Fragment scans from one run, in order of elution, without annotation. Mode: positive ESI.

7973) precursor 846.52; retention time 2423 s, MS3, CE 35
(605.4217,8)
(663.7404,5)
(691.4645,34)
(709.4547,8)
(715.5959,19)
(717.5566,5)
(733.3880,29)
(818.5248,100)
(819.6580,6)
(828.5378,34)

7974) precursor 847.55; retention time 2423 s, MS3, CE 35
(605.5551,7)
(606.4268,7)
(691.3990,7)
(692.4929,28)
(716.3783,18)
(733.7070,20)
(734.6223,23)
(818.4939,16)
(819.6125,100)
(829.5151,15)

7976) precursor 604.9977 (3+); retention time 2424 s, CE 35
(292.1235,5)
(578.5744,3)
(593.7469,20)
(733.2723,9)
(761.7753,100)
(762.6434,11)
(764.4186,2)
(817.2662,3)

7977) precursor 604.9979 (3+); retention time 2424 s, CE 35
(275.0079,3)
(292.0538,9)
(473.3540,3)
(578.6492,6)
(593.6315,29)
(628.2010,4)
(733.2301,15)
(761.5471,100)
(762.1664,57)
(825.8112,3)

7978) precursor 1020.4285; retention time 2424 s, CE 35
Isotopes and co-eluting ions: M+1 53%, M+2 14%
(640.3632,38)
(722.2838,13)
(723.3689,13)
(738.4360,21)
(741.3906,59)
(821.3342,12)
(839.3693,18)
(904.4563,28)
(922.4438,100)
(1002.4307,71)

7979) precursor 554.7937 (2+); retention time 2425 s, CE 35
(263.1380,28)
(434.0527,6)
(481.3503,13)
(531.8640,8)
(546.1295,16)
(641.4941,13)
(691.4885,9)
(709.4252,8)
(846.5396,100)
(847.5349,35)

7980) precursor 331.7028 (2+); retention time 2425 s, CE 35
(200.1364,20)
(228.0089,43)
(309.2692,2)
(314.7709,9)
(322.6094,15)
(323.2756,24)
(341.2973,3)
(435.3549,100)
(497.4240,4)
(558.4151,3)

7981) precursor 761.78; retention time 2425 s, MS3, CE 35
(464.1862,40)
(480.3760,33)
(522.0012,23)
(530.5837,100)
(549.1332,28)
(577.4221,42)
(594.3520,23)
(627.9162,90)
(744.3640,24)
(752.8911,100)

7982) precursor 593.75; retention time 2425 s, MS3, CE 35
(314.1403,18)
(464.9562,100)
(465.6953,16)
(496.3029,25)
(502.5198,12)
(507.2070,15)
(513.3162,22)
(522.2451,26)
(524.2740,20)
(578.6127,78)

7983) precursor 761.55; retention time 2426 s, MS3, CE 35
(452.3663,41)
(464.9669,35)
(480.2983,33)
(530.4902,100)
(531.5883,29)
(577.2897,52)
(578.5378,48)
(594.2603,44)
(627.8934,84)
(752.8084,65)

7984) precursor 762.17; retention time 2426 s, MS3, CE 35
(464.2485,41)
(480.4053,30)
(530.3969,68)
(531.4830,32)
(549.3815,26)
(576.9094,41)
(577.5507,45)
(627.9136,63)
(752.4847,37)
(753.1846,100)

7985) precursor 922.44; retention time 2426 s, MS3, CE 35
(622.5271,17)
(623.5397,11)
(640.3661,65)
(704.3472,10)
(705.4146,15)
(722.3646,100)
(723.5038,17)
(741.5032,59)
(904.4822,64)
(905.5379,10)

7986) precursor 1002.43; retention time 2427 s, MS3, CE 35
(591.5288,5)
(689.2068,3)
(704.4424,15)
(886.3618,6)
(904.5422,100)
(984.3357,2)

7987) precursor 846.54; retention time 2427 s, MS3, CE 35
(494.4023,7)
(604.4494,6)
(605.3909,7)
(622.4007,7)
(691.5045,34)
(715.4337,20)
(733.5180,25)
(818.5252,100)
(828.5217,27)
(829.5096,13)

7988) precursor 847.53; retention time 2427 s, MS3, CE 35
(605.4990,23)
(691.5679,15)
(692.5672,33)
(715.4965,11)
(716.4445,30)
(733.6368,13)
(734.5352,31)
(818.5371,30)
(819.5319,100)
(829.6312,29)

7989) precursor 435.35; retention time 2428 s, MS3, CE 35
(211.1358,4)
(253.1458,73)
(270.1969,81)
(288.2665,100)
(305.2213,13)
(322.2653,4)
(376.1290,4)
(400.2788,54)
(401.3662,7)
(418.3714,12)

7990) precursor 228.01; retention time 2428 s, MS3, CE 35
(200.1254,100)
(211.1570,2)

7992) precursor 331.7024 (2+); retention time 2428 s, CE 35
(200.1430,18)
(228.0082,44)
(302.2066,2)
(314.7480,12)
(322.9804,39)
(341.2939,3)
(435.3725,100)
(497.5246,4)
(558.4850,3)

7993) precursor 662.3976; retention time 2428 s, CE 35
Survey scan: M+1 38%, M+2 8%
(305.1995,5)
(341.2280,13)
(418.3959,7)
(480.4088,8)
(497.3852,30)
(498.4426,8)
(515.4039,94)
(627.4859,9)
(644.6732,16)
(645.4991,100)

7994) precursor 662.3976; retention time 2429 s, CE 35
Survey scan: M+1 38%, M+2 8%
(341.2565,15)
(480.2949,7)
(497.3667,33)
(498.4396,16)
(515.4143,87)
(516.4373,22)
(627.4249,7)
(644.7083,14)
(645.5054,100)
(646.5160,36)

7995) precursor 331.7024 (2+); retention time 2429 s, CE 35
(200.0188,22)
(201.0678,4)
(228.0036,48)
(229.0805,6)
(315.0513,13)
(323.0135,48)
(323.7587,16)
(435.3714,100)
(436.4777,35)
(497.4697,3)

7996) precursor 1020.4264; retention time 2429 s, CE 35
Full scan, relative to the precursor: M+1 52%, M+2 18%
(640.3859,34)
(722.4326,12)
(723.4166,18)
(738.3628,20)
(741.4259,64)
(821.2952,13)
(839.3208,19)
(904.4574,27)
(922.5358,100)
(1002.3416,70)

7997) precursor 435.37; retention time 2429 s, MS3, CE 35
(211.2750,5)
(253.1411,60)
(263.0906,3)
(270.2906,70)
(271.2161,2)
(288.2475,100)
(305.3028,11)
(400.2795,56)
(401.4467,5)
(418.3711,18)

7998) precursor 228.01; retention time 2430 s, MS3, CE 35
(200.1328,100)

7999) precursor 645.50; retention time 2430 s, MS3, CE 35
(210.9639,10)
(419.3245,12)
(446.2935,15)
(452.3297,9)
(480.3617,43)
(498.3891,100)
(610.4588,8)
(611.2596,7)
(627.4854,21)
(628.5748,17)

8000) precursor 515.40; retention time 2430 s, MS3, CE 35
(175.0582,9)
(200.1618,2)
(228.0916,10)
(271.2266,4)
(323.3024,5)
(341.2139,11)
(384.5118,2)
(480.6049,8)
(497.6430,10)
(498.5125,100)

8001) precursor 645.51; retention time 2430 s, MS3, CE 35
(211.0505,10)
(324.2252,10)
(419.2172,7)
(446.2192,20)
(480.3922,42)
(481.4962,8)
(498.3839,100)
(499.4916,21)
(627.5936,20)
(628.5858,24)

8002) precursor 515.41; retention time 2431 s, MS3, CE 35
(175.1372,5)
(228.0695,10)
(271.2081,10)
(323.2106,3)
(341.2955,22)
(480.5476,6)
(481.5339,9)
(497.4244,15)
(498.4360,100)
(499.5327,18)

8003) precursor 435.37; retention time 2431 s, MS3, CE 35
(211.2283,6)
(253.2155,70)
(270.2863,64)
(271.2603,6)
(288.3245,100)
(289.2060,5)
(305.3036,9)
(400.3248,36)
(401.3530,10)
(418.1620,14)

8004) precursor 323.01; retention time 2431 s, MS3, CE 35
(175.1548,4)
(227.0197,9)
(249.3148,8)
(263.2408,15)
(279.7895,86)
(289.2050,3)
(296.0462,8)
(305.4576,18)
(309.3742,8)
(314.4941,100)

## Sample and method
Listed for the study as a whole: food metagenome, blank sample
MS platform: LTQ-FT (Thermo Fisher Scientific)
Run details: food: Cheeses (processed); organism: food metagenome
Title: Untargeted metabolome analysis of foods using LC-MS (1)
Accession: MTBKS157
